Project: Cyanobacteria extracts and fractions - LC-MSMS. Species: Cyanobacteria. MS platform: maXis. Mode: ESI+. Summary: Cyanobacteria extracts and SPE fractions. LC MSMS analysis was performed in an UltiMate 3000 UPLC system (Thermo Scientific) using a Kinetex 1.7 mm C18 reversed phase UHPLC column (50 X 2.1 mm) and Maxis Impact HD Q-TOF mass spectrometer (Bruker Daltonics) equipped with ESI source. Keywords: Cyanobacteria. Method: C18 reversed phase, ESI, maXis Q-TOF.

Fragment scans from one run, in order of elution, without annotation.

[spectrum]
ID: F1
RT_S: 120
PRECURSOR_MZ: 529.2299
140.0815/5
150.0686/31
151.0723/5
244.0786/10
337.1546/7
438.6894/7
466.2067/8
475.2142/12
475.7233/6
476.2223/5
488.2218/12
488.7244/7
497.2303/100
497.7329/46
498.2277/12
500.2303/6
501.2116/7
529.2305/39

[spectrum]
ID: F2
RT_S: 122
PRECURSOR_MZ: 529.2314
150.0694/50
168.0787/6
244.0800/12
302.1381/6
365.7136/7
407.6752/7
440.6976/7
466.2096/10
475.2180/20
475.7153/6
488.2250/9
488.7253/11
497.2300/100
497.7302/59
498.2315/20
498.7320/8
500.2310/9
529.2321/44

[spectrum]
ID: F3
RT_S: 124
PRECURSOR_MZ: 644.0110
329.1592/21
330.1624/5
514.8126/4
582.0164/6
602.0203/17
604.0176/4
622.0339/5
644.0092/100

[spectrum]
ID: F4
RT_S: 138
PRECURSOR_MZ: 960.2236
339.1843/37
340.1881/13
341.1977/24
342.2000/6
343.2100/7
357.1958/13
391.1988/3
622.0259/5
623.0269/4
644.0107/100
645.0110/10
650.1841/3
650.4622/4
769.7811/4
821.8842/3
847.7739/3
943.9099/4

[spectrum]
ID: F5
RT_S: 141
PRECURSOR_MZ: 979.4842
166.0658/28
167.0679/9
209.1099/9
215.1002/16
243.0976/53
244.1000/9
268.1162/9
311.1496/13
386.1995/13
391.1916/9
409.1988/16
436.1821/100
437.1819/20
519.2264/12
644.0182/7
719.3625/10
961.4721/18
962.4813/24

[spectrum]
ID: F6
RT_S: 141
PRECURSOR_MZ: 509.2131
150.0687/18
166.0652/96
274.1299/13
280.0985/10
318.1172/9
324.1148/21
325.1086/9
340.1317/17
388.1452/9
421.1371/9
429.1601/12
450.6690/21
451.1697/15
485.7251/10
500.2132/20
500.7087/15
507.2406/20
509.2134/100

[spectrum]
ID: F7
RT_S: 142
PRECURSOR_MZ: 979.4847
166.0644/36
187.1031/10
215.1006/28
243.0970/59
244.1020/7
268.1147/10
311.1478/16
326.1417/8
357.1934/8
391.1914/6
409.2013/17
436.1813/100
437.1813/24
519.2203/13
719.3612/9
820.3903/9
961.4766/30
962.4728/15

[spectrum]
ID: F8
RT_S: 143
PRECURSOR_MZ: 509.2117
166.0645/78
202.0678/16
215.1019/12
280.1057/12
324.1089/13
331.1236/13
340.1292/18
354.1300/11
428.6576/10
441.6625/12
450.6675/30
451.1681/20
460.1718/11
487.1967/9
487.6993/10
500.2094/11
507.2379/18
509.2118/100

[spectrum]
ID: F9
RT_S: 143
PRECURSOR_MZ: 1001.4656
243.0616/3
339.1898/3
385.1880/3
509.7151/3
644.0055/7
957.4373/6
983.4575/3
998.5493/3
998.9767/3
1001.4650/100

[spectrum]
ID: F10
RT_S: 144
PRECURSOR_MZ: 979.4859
166.0661/25
187.1050/11
215.1020/24
243.0967/37
244.0976/7
268.1193/7
311.1474/9
355.1789/9
357.1928/12
409.2018/18
436.1803/100
437.1827/30
519.2216/7
553.2682/8
644.0128/11
820.3876/8
961.4802/28
962.4756/21

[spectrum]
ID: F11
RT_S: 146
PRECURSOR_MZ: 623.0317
289.9308/5
290.9158/4
331.9435/8
351.9501/7
353.9474/4
393.9643/18
395.9593/4
413.9699/11
415.9659/11
455.9824/14
457.9774/5
475.9891/20
477.9850/32
478.9838/4
540.0038/81
541.0068/9
558.0144/24
623.0315/100

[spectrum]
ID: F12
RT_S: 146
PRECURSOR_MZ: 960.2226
200.9296/4
226.9373/6
339.1833/63
340.1844/14
341.1976/16
342.2141/7
357.1943/27
358.1984/5
622.0344/6
643.9297/5
644.0108/100
645.0137/18

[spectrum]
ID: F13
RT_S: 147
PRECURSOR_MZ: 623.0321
289.9312/5
290.9163/4
291.9260/4
331.9433/10
351.9495/5
353.9482/5
373.9552/4
393.9627/18
413.9703/12
415.9672/12
455.9826/19
457.9785/4
475.9895/20
477.9868/29
540.0042/86
541.0057/9
558.0137/27
623.0313/100

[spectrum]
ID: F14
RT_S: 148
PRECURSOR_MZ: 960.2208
339.1826/80
340.1848/21
341.1996/24
342.2075/6
343.2158/10
357.1934/9
550.2920/5
610.1097/5
622.0246/6
644.0154/100
645.0139/12
646.0212/5

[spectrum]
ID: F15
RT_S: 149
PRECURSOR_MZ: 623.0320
287.9346/4
289.9306/5
331.9435/11
351.9489/8
393.9631/21
395.9600/4
413.9691/13
415.9666/12
455.9824/16
457.9774/6
475.9886/17
477.9860/32
540.0034/84
541.0067/12
558.0144/28
623.0319/100

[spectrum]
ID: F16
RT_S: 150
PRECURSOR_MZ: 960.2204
266.0866/5
288.9054/4
339.1830/49
340.1830/24
341.2018/32
342.1979/10
343.2156/5
357.1944/16
409.2067/4
607.5602/5
644.0110/100
645.0158/16

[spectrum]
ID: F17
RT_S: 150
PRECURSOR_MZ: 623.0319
287.9350/4
289.9301/5
331.9427/8
351.9512/7
373.9576/4
393.9637/18
395.9590/4
413.9701/10
415.9663/10
455.9832/14
457.9790/6
475.9907/18
477.9860/32
540.0034/83
541.0078/8
558.0154/27
623.0319/100

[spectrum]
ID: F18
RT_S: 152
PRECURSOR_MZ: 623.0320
269.9224/5
289.9309/6
331.9434/10
351.9508/8
353.9425/4
393.9630/18
413.9691/11
415.9663/12
455.9823/17
457.9787/5
475.9890/18
477.9850/30
478.9835/4
540.0035/85
541.0056/10
558.0150/27
559.0187/4
623.0320/100

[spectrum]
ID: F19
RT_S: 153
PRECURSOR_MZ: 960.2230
215.1024/4
226.9374/6
268.1097/6
339.1847/39
340.1849/6
341.1631/5
341.1979/36
343.2164/4
345.2251/4
357.1939/9
622.0322/5
643.9298/4
644.0092/100
645.0162/12

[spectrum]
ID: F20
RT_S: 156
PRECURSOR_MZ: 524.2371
150.0681/53
151.0710/9
234.0818/5
308.1150/24
309.1122/6
341.1407/11
422.1749/5
423.1653/6
443.6749/7
444.1833/11
452.6897/5
479.1845/9
502.7240/6
515.2311/19
515.7388/9
517.2072/8
518.2066/9
524.2367/100

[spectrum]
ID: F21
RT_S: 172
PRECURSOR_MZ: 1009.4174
209.1095/21
242.0958/9
243.1189/25
264.1557/13
268.1153/45
269.1189/10
292.1536/9
326.1590/23
391.1890/10
409.2025/100
410.2015/17
464.1125/36
466.1118/28
635.3516/15
890.3436/20
891.3292/11
892.3317/17
893.3258/9

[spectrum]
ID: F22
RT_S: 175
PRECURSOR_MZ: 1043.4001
215.0997/12
225.1034/9
243.1174/30
268.1154/51
298.1440/11
326.1516/19
344.1695/11
391.1910/22
409.2023/100
410.2073/23
427.2104/19
498.0974/26
500.0974/26
581.1364/9
669.3277/15
924.3240/12
925.3353/9
926.3204/15

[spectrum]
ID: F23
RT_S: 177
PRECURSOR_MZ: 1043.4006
215.1004/17
225.1056/11
227.9833/9
243.1011/30
268.1150/45
298.1450/8
326.1574/22
388.0299/8
391.1858/13
409.2021/100
410.2067/22
427.2119/12
498.1005/21
500.0971/23
581.1420/11
669.3289/9
924.3286/15
926.3264/14

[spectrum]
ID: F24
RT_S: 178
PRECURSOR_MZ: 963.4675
181.1133/17
184.0325/25
209.1103/54
243.1194/9
268.1162/20
292.1533/9
329.1144/10
339.1827/14
341.1966/8
391.1932/8
409.1988/24
420.1635/100
421.1658/23
422.1598/28
644.0114/20
945.4576/25
946.4587/14
947.4523/9

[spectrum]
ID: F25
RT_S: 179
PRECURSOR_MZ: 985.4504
142.0634/6
209.1133/7
243.1185/12
268.1108/9
391.1898/6
409.2028/23
420.1958/9
464.1104/7
547.1560/10
568.0739/5
617.3315/10
872.3342/10
985.4492/100

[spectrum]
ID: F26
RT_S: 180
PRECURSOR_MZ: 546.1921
227.9862/36
229.9827/24
323.1335/9
337.1375/8
345.1489/9
352.0440/17
354.0434/23
359.1544/12
368.1588/15
449.1363/12
487.1558/16
523.1765/10
524.1757/9
536.1849/12
536.6876/6
537.1788/10
538.1895/7
546.1917/100

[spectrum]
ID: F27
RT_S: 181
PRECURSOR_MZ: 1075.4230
324.1426/4
456.2508/3
537.6804/3
546.1704/3
886.8024/3
1055.4030/3
1057.4260/4
1073.4269/97
1075.4292/100

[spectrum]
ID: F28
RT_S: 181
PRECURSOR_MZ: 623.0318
125.9661/4
289.9308/6
329.9480/4
331.9430/10
351.9503/7
373.9536/4
393.9631/18
395.9586/4
413.9696/10
415.9663/13
455.9816/19
457.9797/6
475.9887/18
477.9848/35
540.0034/81
541.0044/11
558.0141/30
623.0316/100

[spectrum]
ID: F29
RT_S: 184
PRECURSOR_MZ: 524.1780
227.9856/53
229.9838/53
267.0931/8
280.1009/10
289.1066/12
323.1383/22
337.1366/17
346.1428/23
352.0452/34
354.0434/36
421.1342/10
477.1730/14
501.1658/9
502.1649/10
514.1741/17
515.1799/27
515.6736/9
524.1780/100

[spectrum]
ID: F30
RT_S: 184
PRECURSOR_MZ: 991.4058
153.1163/11
181.1141/52
209.1109/93
210.1139/11
227.9857/28
229.9837/22
243.1188/15
268.1158/30
292.1541/11
391.1907/11
409.2000/39
410.2035/10
464.1129/100
465.1183/29
466.1117/83
467.1153/21
989.4097/18
991.4052/18
